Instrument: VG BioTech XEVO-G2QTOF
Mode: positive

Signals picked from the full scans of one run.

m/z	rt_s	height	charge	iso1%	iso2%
130.970	191	4.3e2	-	-	-
182.985	191	4.2e2	-	-	-
1138.319	191	3.9e2	-	-	-
219.099	192	6.8e2	-	-	-
195.090	192	4.6e2	-	-	-
160.076	192	1.2e3	-	-	-
128.951	192	4.4e2	-	-	-
154.991	193	5.3e2	-	-	-
169.977	193	5.3e2	-	-	-
466.132	193	4.0e2	-	-	-
220.108	193	4.2e2	-	-	-
1139.282	194	6.0e2	-	-	-
130.966	194	6.2e2	-	-	-
307.175	194	7.9e2	-	-	-
458.044	194	5.1e2	-	-	-
427.119	195	7.8e2	-	-	-
422.136	195	4.6e2	-	-	-
369.111	195	7.8e2	-	-	-
440.153	195	5.6e2	-	-	-
1138.272	195	8.5e2	1	24	-
422.128	195	4.7e2	-	-	-
128.951	195	4.5e2	-	-	-
307.181	195	4.2e2	-	-	-
119.049	195	5.2e2	-	-	-
243.086	195	8.4e2	-	-	-
182.987	195	5.7e2	-	-	-
459.052	195	6.8e2	1	24	-
863.191	195	6.2e2	-	-	-
458.053	195	1.1e3	-	-	-
137.060	195	6.2e2	-	-	-
125.061	195	4.0e2	-	-	-
95.049	196	5.7e2	-	-	-
422.029	196	4.8e2	-	-	-
208.069	196	4.6e2	-	-	-
440.143	196	4.3e2	-	-	-
211.061	196	9.6e2	-	-	-
459.059	196	6.2e2	-	-	-
458.045	196	7.3e2	-	-	-
410.114	196	4.0e2	-	-	-
422.139	196	7.3e2	-	-	-
